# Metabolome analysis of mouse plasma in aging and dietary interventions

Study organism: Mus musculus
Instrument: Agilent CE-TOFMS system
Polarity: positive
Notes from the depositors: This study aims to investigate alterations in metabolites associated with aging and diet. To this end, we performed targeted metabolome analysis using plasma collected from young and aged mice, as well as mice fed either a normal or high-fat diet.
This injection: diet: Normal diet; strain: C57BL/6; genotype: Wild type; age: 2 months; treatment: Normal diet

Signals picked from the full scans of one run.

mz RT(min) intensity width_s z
135.028 0.96 2.7e3 15 -
117.010 0.96 2.5e3 13 -
162.991 0.97 3.7e3 4 -
107.073 0.97 3.3e3 4 -
66.230 0.98 8.0e3 13 -
66.310 0.98 7.0e3 5 -
135.024 0.98 3.0e3 8 -
101.009 1.00 2.2e3 11 -
153.031 1.01 6.0e3 6 -
68.068 1.02 2.4e3 6 -
66.024 1.03 9.0e3 11 -
457.346 1.03 2.7e3 4 -
66.809 1.04 3.6e3 7 -
369.302 1.05 4.6e3 123 -
67.370 1.05 2.4e3 5 -
68.998 1.06 5.7e3 67 -
66.019 1.08 8.8e3 6 -
197.229 1.11 2.4e3 7 -
67.494 1.11 2.2e3 6 -
66.964 1.12 3.2e3 5 -
135.028 1.12 2.5e3 9 -
117.010 1.12 2.4e3 7 -
162.991 1.13 3.7e3 7 -
64.017 1.14 3.0e3 27 -
64.868 1.16 2.2e3 7 -
107.069 1.17 4.1e3 41 -
51.105 1.17 2.4e3 114 -
66.531 1.18 5.0e3 7 -
85.027 1.20 5.8e3 371 -
165.063 1.21 5.6e3 35 -
68.071 1.21 2.8e3 5 -
135.024 1.21 2.6e3 5 -
64.980 1.22 2.8e3 6 -
67.026 1.25 3.1e3 7 -
297.245 1.25 2.6e3 15 -
66.559 1.27 4.8e3 5 -
162.996 1.30 3.5e3 15 -
267.229 1.30 2.6e3 31 -
297.239 1.31 2.6e3 4 -
197.224 1.31 2.6e3 12 -
153.036 1.33 6.4e3 9 -
162.991 1.33 4.0e3 7 -
457.346 1.33 2.6e3 5 -
67.219 1.34 2.8e3 7 -
67.427 1.34 2.4e3 6 -
129.029 1.35 8.2e3 53 -
93.092 1.35 5.3e3 5 -
67.503 1.36 2.3e3 7 -
66.474 1.37 5.4e3 5 -
117.011 1.37 2.4e3 6 -
197.229 1.37 2.2e3 7 -
66.371 1.40 6.0e3 7 -
64.016 1.40 3.2e3 8 -
101.010 1.40 2.3e3 18 -
67.162 1.41 3.7e3 5 -
135.028 1.41 2.8e3 38 -
134.039 1.41 2.7e3 31 -
97.172 1.42 8.3e3 43 -
66.512 1.44 4.9e3 5 -
66.230 1.45 8.2e3 4 -
66.254 1.45 7.8e3 4 -
162.991 1.45 3.8e3 5 -
83.149 1.46 2.5e3 5 -
66.470 1.47 5.2e3 5 -
165.002 1.47 3.7e3 7 -
267.229 1.47 2.2e3 8 -
67.456 1.48 2.3e3 4 -
197.229 1.48 2.2e3 7 -
64.017 1.51 3.5e3 13 -
297.239 1.52 2.6e3 9 -
107.072 1.53 3.5e3 11 -
67.389 1.53 2.6e3 7 -
67.361 1.53 2.6e3 5 -
64.980 1.54 2.8e3 5 -
87.080 1.54 2.8e3 55 -
66.024 1.55 8.6e3 5 -
64.886 1.56 2.2e3 7 -
161.059 1.57 2.9e3 10 -
369.296 1.58 3.9e3 6 -
66.761 1.61 3.8e3 4 -
68.021 1.61 3.8e3 5 -
66.230 1.65 8.2e3 8 -
66.898 1.65 3.4e3 5 -
67.271 1.66 2.7e3 5 -
65.991 1.67 8.7e3 3 -
162.991 1.68 3.5e3 11 -
84.961 1.68 2.5e3 30 -
153.035 1.70 5.7e3 7 -
66.691 1.70 3.9e3 5 -
297.239 1.70 2.9e3 26 -
66.446 1.71 5.6e3 4 -
66.955 1.73 3.3e3 10 -
161.059 1.74 3.2e3 158 -
164.985 1.76 3.2e3 5 -
165.014 1.76 3.0e3 5 -
107.073 1.77 3.7e3 9 -
97.172 1.78 3.4e3 6 -
87.080 1.78 2.6e3 5 -
369.296 1.80 4.3e3 8 -
66.432 1.83 5.8e3 3 -
165.004 1.83 3.5e3 3 -
64.016 1.85 3.0e3 17 -
84.963 1.85 2.2e3 9 -
87.077 1.86 2.2e3 9 -
116.986 1.87 4.4e3 101 -
162.996 1.87 3.3e3 15 -
68.017 1.90 4.1e3 8 -
122.059 1.90 2.3e3 37 -
67.026 1.91 3.2e3 9 -
66.347 1.93 6.3e3 5 -
66.757 1.93 3.8e3 6 -
64.756 1.93 2.2e3 7 -
457.346 1.94 2.6e3 9 -
161.054 1.96 3.0e3 16 -
67.266 1.96 2.7e3 6 -
67.347 1.97 2.5e3 5 -
87.080 1.98 2.8e3 5 -
66.568 2.02 4.6e3 5 -
67.474 2.02 2.3e3 6 -
97.170 2.03 3.8e3 9 -
377.330 2.03 3.2e3 118 1
267.235 2.03 2.3e3 12 -
66.945 2.05 3.3e3 6 -
162.996 2.06 3.1e3 4 -
116.997 2.07 4.5e3 5 -
67.025 2.08 3.1e3 3 -
135.028 2.08 2.7e3 9 -
66.230 2.14 8.1e3 9 -
297.239 2.14 2.9e3 19 -
67.323 2.14 2.5e3 3 -
66.254 2.15 7.9e3 5 -
68.022 2.15 4.2e3 9 -
68.076 2.16 2.7e3 7 -
66.728 2.18 4.0e3 8 -
97.216 2.20 2.4e3 9 -
457.354 2.22 2.8e3 17 -
267.229 2.22 2.5e3 25 -
153.031 2.24 7.2e3 46 -
87.077 2.24 2.4e3 9 -
68.018 2.25 4.4e3 7 -
67.266 2.25 2.7e3 6 -
67.238 2.26 2.8e3 6 -
87.080 2.27 2.9e3 24 -
457.347 2.27 2.5e3 4 -
197.224 2.27 2.3e3 5 -
66.024 2.28 8.7e3 5 -
129.033 2.28 7.4e3 9 -
116.986 2.32 4.2e3 13 -
644.013 2.32 2.4e3 371 -
66.842 2.33 3.7e3 4 -
66.324 2.34 6.5e3 7 -
457.354 2.34 2.9e3 15 -
97.212 2.34 2.5e3 9 -
68.997 2.36 6.4e3 77 -
385.291 2.36 3.0e3 113 -
84.960 2.37 2.5e3 61 -
66.296 2.38 7.0e3 5 -
66.813 2.40 3.8e3 5 -
162.991 2.40 3.7e3 37 -
297.246 2.40 2.6e3 3 -
68.016 2.41 4.2e3 7 -
135.024 2.41 3.4e3 16 -
64.971 2.41 2.6e3 3 -
107.073 2.43 3.6e3 9 -
67.002 2.43 3.1e3 3 -
153.036 2.44 6.4e3 8 -
68.021 2.45 4.0e3 9 -
369.302 2.46 4.6e3 81 -
164.985 2.46 3.1e3 33 -
67.266 2.50 2.7e3 9 -
457.346 2.50 2.5e3 5 -
129.033 2.51 7.3e3 5 -
51.105 2.53 2.3e3 9 -
84.077 2.54 2.2e3 41 -
64.019 2.56 2.9e3 7 -
135.028 2.56 2.9e3 4 -
83.149 2.56 2.6e3 35 -
66.315 2.57 6.6e3 5 -
162.996 2.57 3.4e3 8 -
66.493 2.58 5.0e3 6 -
107.069 2.58 4.0e3 8 -
97.212 2.58 3.2e3 6 -
66.691 2.61 4.1e3 7 -
457.346 2.61 2.4e3 3 -
107.073 2.63 3.4e3 11 -
135.024 2.63 2.6e3 8 -
197.229 2.63 2.5e3 24 -
425.213 2.64 7.0e3 133 -
67.257 2.65 2.6e3 9 -
165.059 2.66 5.9e3 6 -
162.991 2.66 3.9e3 5 -
135.028 2.67 3.1e3 3 -
165.014 2.67 2.7e3 33 -
66.230 2.70 8.0e3 5 -
117.010 2.70 3.0e3 6 -
66.253 2.71 7.8e3 5 -
153.031 2.72 6.7e3 6 -
129.029 2.73 8.3e3 13 -
197.224 2.73 2.4e3 8 -
97.216 2.73 2.3e3 5 -
